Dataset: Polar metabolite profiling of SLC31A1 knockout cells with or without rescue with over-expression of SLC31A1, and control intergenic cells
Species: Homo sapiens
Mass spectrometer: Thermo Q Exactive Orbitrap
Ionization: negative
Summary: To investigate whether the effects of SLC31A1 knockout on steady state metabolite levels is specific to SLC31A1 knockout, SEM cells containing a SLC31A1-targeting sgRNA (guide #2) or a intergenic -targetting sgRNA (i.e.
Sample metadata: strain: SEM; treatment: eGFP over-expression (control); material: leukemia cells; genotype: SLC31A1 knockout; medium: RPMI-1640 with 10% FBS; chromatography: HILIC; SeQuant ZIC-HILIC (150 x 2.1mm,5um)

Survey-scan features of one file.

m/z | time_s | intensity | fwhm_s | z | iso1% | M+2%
130.999 | 557 | 4.6e6 | 8 | - | - | -
145.062 | 559 | 4.1e7 | 13 | 1 | 6 | 1
128.035 | 559 | 9.6e6 | 8 | - | - | -
662.103 | 560 | 5.7e6 | 15 | 1 | 28 | -
217.035 | 562 | 1.6e7 | 13 | 1 | 8 | -
218.067 | 562 | 7.9e6 | 13 | 1 | 9 | -
456.087 | 563 | 8.0e6 | 16 | 1 | 15 | 8
124.007 | 565 | 8.8e7 | 13 | 1 | 2 | 5
128.035 | 565 | 1.2e7 | 6 | - | - | -
145.014 | 567 | 5.3e6 | 27 | - | - | -
94.981 | 568 | 4.7e7 | 19 | - | - | -
131.046 | 568 | 1.5e7 | 13 | 1 | 5 | -
106.996 | 570 | 5.3e6 | 35 | - | - | -
188.056 | 573 | 2.8e7 | 13 | 1 | 8 | 1
161.046 | 573 | 7.8e6 | 13 | 1 | 6 | -
94.981 | 574 | 4.7e7 | 6 | - | - | -
116.929 | 576 | 6.4e6 | 6 | - | - | -
272.883 | 578 | 8.5e6 | 16 | - | - | -
194.906 | 579 | 2.9e7 | 21 | - | - | -
195.906 | 579 | 4.6e6 | 22 | 1 | 7 | -
329.902 | 581 | 1.3e7 | 8 | 1 | 12 | 5
229.976 | 581 | 1.3e7 | 11 | 1 | 8 | 6
460.961 | 581 | 4.8e6 | 6 | 1 | 12 | 7
96.970 | 581 | 4.7e6 | 11 | - | - | -
182.009 | 582 | 1.5e7 | 13 | 1 | 7 | -
153.997 | 584 | 5.5e7 | 35 | - | - | -
297.912 | 584 | 1.8e7 | 19 | 1 | 12 | 5
123.999 | 584 | 4.4e6 | 59 | 1 | 5 | 5
74.025 | 586 | 8.2e6 | 14 | - | - | -
104.035 | 586 | 7.0e6 | 13 | - | - | -
214.049 | 587 | 1.7e7 | 11 | 1 | 6 | -
245.971 | 587 | 6.1e6 | 13 | - | - | -
183.971 | 587 | 6.0e6 | 17 | - | - | -
182.059 | 589 | 2.0e7 | 8 | - | - | -
146.046 | 592 | 4.8e8 | 13 | 1 | 6 | 1
174.041 | 592 | 2.5e8 | 13 | 1 | 7 | 1
128.035 | 592 | 8.2e7 | 19 | 1 | 5 | -
102.056 | 592 | 2.7e7 | 13 | 1 | 4 | -
96.970 | 592 | 2.5e7 | 14 | - | - | -
130.051 | 592 | 1.4e7 | 10 | 1 | 5 | -
152.060 | 592 | 4.7e6 | 13 | - | - | -
315.081 | 592 | 4.6e6 | 11 | 1 | 10 | -
244.059 | 593 | 1.5e7 | 13 | 1 | 8 | -
329.112 | 593 | 7.6e6 | 8 | 1 | 11 | -
168.043 | 594 | 5.6e6 | 14 | - | - | -
218.067 | 595 | 5.9e6 | 11 | 1 | 9 | -
132.030 | 600 | 5.5e6 | 10 | - | - | -
503.055 | 603 | 1.3e8 | 13 | 1 | 20 | 7
153.997 | 603 | 7.6e7 | 21 | - | - | -
304.061 | 603 | 3.3e7 | 14 | 1 | 10 | 3
566.979 | 603 | 8.2e6 | 10 | 1 | 20 | -
506.058 | 603 | 8.0e6 | 12 | 1 | 17 | 9
363.034 | 606 | 6.4e6 | 10 | 1 | 15 | 3
675.069 | 606 | 4.7e6 | 8 | 1 | 22 | 12
171.006 | 606 | 7.8e7 | 11 | 1 | 3 | -
343.020 | 606 | 1.7e7 | 8 | 1 | 7 | 4
221.030 | 606 | 4.9e6 | 12 | 1 | 10 | -
270.932 | 607 | 3.4e7 | 10 | - | - | -
426.023 | 609 | 2.5e7 | 13 | 1 | 11 | 4
147.030 | 611 | 2.0e7 | 5 | - | - | -
277.943 | 614 | 8.8e7 | 17 | 1 | 7 | 9
194.906 | 614 | 1.0e7 | 27 | - | - | -
164.056 | 616 | 9.2e6 | 18 | 1 | 5 | -
606.075 | 617 | 1.7e7 | 14 | 1 | 18 | 6
302.057 | 617 | 5.0e6 | 8 | - | - | -
494.891 | 617 | 4.7e6 | 29 | 1 | 25 | 13
303.053 | 619 | 2.0e7 | 8 | - | - | -
147.030 | 619 | 1.4e8 | 14 | 1 | 5 | 1
117.019 | 619 | 3.0e7 | 13 | 1 | 5 | -
106.996 | 619 | 5.5e6 | 6 | - | - | -
129.019 | 621 | 4.2e7 | 26 | 1 | 5 | 1
347.043 | 622 | 1.5e7 | 10 | 1 | 11 | 3
365.053 | 622 | 8.7e6 | 10 | - | - | -
346.047 | 622 | 4.2e6 | 10 | - | - | -
228.944 | 627 | 8.8e6 | 16 | - | - | -
209.030 | 627 | 6.2e6 | 18 | 1 | 8 | -
290.945 | 627 | 5.5e6 | 14 | 1 | 15 | 2
391.033 | 628 | 2.1e7 | 11 | 1 | 15 | 4
409.043 | 628 | 2.1e7 | 10 | 1 | 14 | 4
408.047 | 628 | 5.2e6 | 10 | - | - | -
390.037 | 628 | 5.2e6 | 11 | - | - | -
191.020 | 629 | 3.8e7 | 18 | 1 | 7 | 1
146.046 | 629 | 3.7e7 | 6 | - | - | -
503.056 | 629 | 1.4e7 | 3 | 1 | 19 | -
303.053 | 629 | 1.2e7 | 3 | - | - | -
171.006 | 629 | 9.8e6 | 6 | - | - | -
134.895 | 629 | 7.1e6 | 6 | - | - | -
363.038 | 629 | 7.1e6 | 4 | 1 | 13 | -
257.982 | 629 | 6.2e6 | 3 | 1 | 12 | 23
427.054 | 629 | 5.8e6 | 11 | 1 | 16 | -
174.041 | 629 | 5.1e6 | 6 | - | - | -
105.019 | 629 | 4.6e6 | 6 | - | - | -
165.040 | 629 | 4.6e6 | 11 | - | - | -
304.062 | 629 | 4.5e6 | 4 | - | - | -
163.025 | 630 | 1.9e7 | 6 | - | - | -
75.009 | 632 | 1.3e7 | 6 | - | - | -
87.009 | 632 | 9.9e6 | 16 | 1 | 3 | -
407.028 | 633 | 4.7e7 | 13 | 1 | 13 | 2
145.014 | 633 | 3.0e7 | 13 | 1 | 5 | 1
425.039 | 633 | 2.1e7 | 12 | 1 | 14 | 3
